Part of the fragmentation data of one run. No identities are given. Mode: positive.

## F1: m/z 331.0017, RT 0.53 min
#ProductMz	RelativeIntensity
98.9845	999
174.9922	47
176.9891	88
258.8770	100
269.2668	136
284.8559	34
302.8667	108

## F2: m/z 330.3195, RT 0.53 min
#ProductMz	RelativeIntensity
98.9845	999
174.9921	51
176.9892	84
258.8769	84
268.2633	195
269.2666	153
302.8670	104

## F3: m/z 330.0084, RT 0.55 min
#ProductMz	RelativeIntensity
98.9846	999
174.9921	64
176.9891	47
258.8774	52
268.2633	465
269.2667	97
302.8669	54

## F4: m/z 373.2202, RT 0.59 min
#ProductMz	RelativeIntensity
70.0657	9
73.0475	73
81.0704	11
91.0579	301
92.0569	12
93.0546	37
123.1168	13
129.1021	10
167.0547	9
202.1076	36
249.9261	47
270.9770	17
285.0096	43
286.0105	36
287.0068	157
300.8542	10
301.0606	14
305.0174	29
312.2898	9
330.8594	13
331.1975	17
332.8550	10
344.8434	16
357.0684	39
373.2196	999

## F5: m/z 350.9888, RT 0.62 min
#ProductMz	RelativeIntensity
80.9485	349
140.0681	760
169.9857	413
186.0611	508
190.9889	218
204.0717	613
218.9835	459
248.0102	198
249.0111	185
250.0082	202
260.9624	242
263.9872	999
264.9885	856
265.9845	422
281.9979	832
282.9986	618
283.9956	268
309.0109	173
310.0205	450
322.8853	280
327.0190	635
328.0201	297
328.9543	205
329.9557	264
332.9671	286
339.9705	317
340.9719	458
350.9853	275

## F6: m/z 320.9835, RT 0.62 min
#ProductMz	RelativeIntensity
80.9484	235
90.9771	122
96.9222	39
140.0681	239
186.0610	73
204.0716	89
207.0280	46
210.9523	34
215.9788	52
218.9833	35
225.0389	75
259.9646	33
260.9611	40
261.9652	44
262.9973	81
279.9820	428
280.9831	58
297.9926	999
298.9933	146
316.0035	32

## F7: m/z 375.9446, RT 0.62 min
#ProductMz	RelativeIntensity
80.9484	885
82.9454	217
90.9772	78
96.9222	238
118.0866	99
120.0032	143
140.0681	959
156.0421	413
169.9857	999
182.0789	84
185.9598	163
186.0609	86
191.0337	97
199.9839	115
201.9810	68
204.0717	112
213.9257	124
229.0057	128
248.0102	206
249.0106	70
262.9980	110
278.9938	64
290.0570	276
297.9924	99
333.9693	64
334.9649	278
352.9747	206
353.0391	98

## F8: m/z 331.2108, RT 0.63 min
#ProductMz	RelativeIntensity
80.9484	716
82.0269	42
82.9454	105
90.9771	53
96.9221	287
98.9194	95
98.9845	58
120.0033	48
140.0681	999
141.0717	40
153.9909	96
156.0420	228
169.9857	337
186.0610	73
204.0716	106
213.9259	102
215.9229	65
257.1469	45
262.9971	67
271.0641	75
273.0058	74
291.0163	252
318.0518	54
331.2087	725

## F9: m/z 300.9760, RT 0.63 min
#ProductMz	RelativeIntensity
80.9484	181
82.9454	34
96.9222	49
112.8959	44
140.0681	257
141.0717	33
153.9908	64
169.9653	41
169.9857	768
182.0788	48
183.0822	50
185.9599	112
186.0611	134
187.0624	33
200.9726	109
204.0717	176
205.0734	39
218.9835	999
219.9845	131
232.0151	271
233.0168	35
240.2320	183
241.9987	67
260.0100	633
261.0111	93

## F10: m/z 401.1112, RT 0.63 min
#ProductMz	RelativeIntensity
80.9484	305
82.9454	97
90.9771	35
96.9222	248
98.9194	124
112.8961	148
114.8937	37
120.0034	67
127.0326	293
135.9770	43
140.0682	999
153.9909	261
156.0421	232
168.0768	362
169.9649	71
169.9858	508
170.0925	60
185.9599	111
196.8681	31
201.0564	90
202.0645	178
215.9231	41
233.9914	43
234.0365	93
271.0640	62
284.9919	52
401.1057	210

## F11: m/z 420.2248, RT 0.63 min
#ProductMz	RelativeIntensity
80.9484	162
82.9454	61
96.9221	126
98.9193	73
112.8959	181
114.8934	59
120.0034	144
140.0681	999
141.0716	43
156.0420	442
157.0457	37
158.0398	42
169.9857	308
185.9597	399
187.9565	32
294.9890	45
302.9645	39
303.1398	492
304.1418	88
304.9633	31
305.1390	38

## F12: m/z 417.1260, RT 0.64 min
#ProductMz	RelativeIntensity
80.9484	208
82.9454	42
96.9222	326
98.9193	62
112.8960	260
114.8934	95
120.0034	59
140.0681	999
153.9908	161
156.0420	329
166.0838	37
169.9650	154
169.9857	915
185.9597	471
186.0605	57
204.0716	45
240.2320	33
262.9978	39
271.0639	117
300.9877	194
303.1398	640
304.1416	72
318.0515	97

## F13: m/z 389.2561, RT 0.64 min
#ProductMz	RelativeIntensity
80.9483	125
96.9221	162
98.9193	69
140.0681	999
141.0717	41
153.9907	88
156.0420	114
169.9857	59
213.9259	46
215.9231	35
271.0639	52
389.2505	198

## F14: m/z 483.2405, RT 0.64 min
#ProductMz	RelativeIntensity
80.9484	37
96.9221	52
112.8960	72
114.8933	41
120.0033	40
140.0681	410
156.0420	223
169.9857	71
185.9597	52
249.0752	999
250.0768	108
366.1541	741
367.1558	105

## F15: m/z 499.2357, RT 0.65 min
#ProductMz	RelativeIntensity
80.9484	72
96.9222	105
98.9193	37
112.8960	121
114.8933	56
120.0033	67
135.9771	55
140.0681	999
141.0718	53
156.0421	510
158.0400	50
169.9857	108
185.9596	96
257.1471	56
262.9978	32
265.0700	258
382.1490	801
383.1509	113

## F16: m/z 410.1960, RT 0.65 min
#ProductMz	RelativeIntensity
80.9484	68
96.9222	60
98.9193	46
112.8960	38
120.0033	62
140.0681	362
156.0420	97
169.9857	138
185.9597	75
262.9980	43
293.1110	999
294.1128	123

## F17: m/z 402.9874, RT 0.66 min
#ProductMz	RelativeIntensity
80.9484	35
96.9221	70
98.9193	31
112.8960	68
120.0033	36
140.0681	999
141.0716	36
153.9908	85
156.0420	321
169.9647	48
169.9858	208
271.0640	56

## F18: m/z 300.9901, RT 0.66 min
#ProductMz	RelativeIntensity
80.9484	105
96.9222	44
112.8960	93
140.0681	266
141.0717	46
153.9908	82
169.9652	57
169.9857	999
182.0787	68
183.0822	70
185.9598	223
218.9835	127
232.0151	37
240.2321	60
260.0098	78

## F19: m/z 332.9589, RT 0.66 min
#ProductMz	RelativeIntensity
80.9484	282
82.9454	78
90.9771	35
96.9222	205
98.9193	118
112.8960	64
120.0034	64
140.0681	999
141.0716	67
156.0421	365
157.0457	41
158.0400	43
164.9205	32
166.0838	30
169.9857	168
185.9598	780
201.9338	160
215.9229	75
257.1469	33
273.0058	36
291.0163	118
292.0177	36

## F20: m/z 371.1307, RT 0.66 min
#ProductMz	RelativeIntensity
80.9484	310
82.9454	79
96.9222	62
98.9194	50
112.8960	61
120.0034	126
135.9771	58
140.0681	999
141.0717	42
156.0421	361
158.0400	34
164.9205	115
166.0840	75
169.9858	56
180.8943	89
182.0789	62
185.9598	154
196.8675	88
257.1473	67
303.1400	190

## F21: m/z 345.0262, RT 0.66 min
#ProductMz	RelativeIntensity
96.9222	80
98.9195	35
112.8960	35
120.0034	33
140.0681	999
153.9909	89
156.0421	196
169.9648	43
169.9858	258
214.0064	37

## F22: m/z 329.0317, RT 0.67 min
#ProductMz	RelativeIntensity
80.9484	98
82.9454	37
96.9222	131
140.0681	999
153.9908	243
156.0420	258
182.0788	61
271.0638	189

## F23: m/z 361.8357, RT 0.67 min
#ProductMz	RelativeIntensity
80.9485	118
82.9455	37
96.9223	124
98.9195	64
112.8961	213
114.8934	98
120.0035	157
140.0683	999
141.0719	54
153.9911	57
156.0422	925
157.0459	64
169.9653	46
169.9859	537
171.9816	53
185.9599	780
187.9570	88
214.0062	82
293.1112	73
303.1401	127
304.1418	37

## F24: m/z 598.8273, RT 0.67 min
#ProductMz	RelativeIntensity
74.0971	40
96.9222	48
112.8960	108
114.8934	57
120.0033	33
140.0681	999
141.0718	63
156.0421	809
157.0460	52
158.0400	83
169.9857	84
185.9597	147
201.9336	99
257.1468	73

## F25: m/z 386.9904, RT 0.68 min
#ProductMz	RelativeIntensity
80.9484	45
96.9222	95
140.0681	999
141.0717	35
153.9908	144
156.0420	131
180.8944	43
182.0789	39
271.0641	82

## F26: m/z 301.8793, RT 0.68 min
#ProductMz	RelativeIntensity
80.9484	175
96.9222	89
112.8960	225
120.0034	44
140.0681	589
153.9908	73
156.0421	288
169.9652	49
169.9857	999
170.9888	38
185.9598	560
186.0608	39
204.0715	38
218.9835	79
219.9848	32
240.2321	82
260.0099	43

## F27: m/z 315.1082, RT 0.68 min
#ProductMz	RelativeIntensity
80.9484	182
82.9454	46
140.0681	999
141.0716	55
156.0421	103
196.8679	31
198.0526	97
257.1470	223

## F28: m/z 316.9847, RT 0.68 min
#ProductMz	RelativeIntensity
80.9484	130
82.9454	62
96.9222	54
112.8960	54
140.0681	814
141.0716	76
156.0420	63
169.9857	999
185.9598	418
201.9337	57
257.1469	83

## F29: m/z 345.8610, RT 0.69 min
#ProductMz	RelativeIntensity
96.9222	105
98.9194	54
120.0035	33
140.0682	999
141.0717	58
153.9910	74
156.0421	230
169.9650	62
169.9858	501

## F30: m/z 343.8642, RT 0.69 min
#ProductMz	RelativeIntensity
80.9484	78
96.9222	237
112.8960	47
140.0681	837
153.9908	335
156.0421	155
169.9650	122
169.9857	999
196.8682	66

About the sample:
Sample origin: Bathymodiolus childressi
Acquired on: Q Exactive
Preparation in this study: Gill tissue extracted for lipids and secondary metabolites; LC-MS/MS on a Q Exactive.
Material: gill tissue
Data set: Bathymodiolus comp
MassIVE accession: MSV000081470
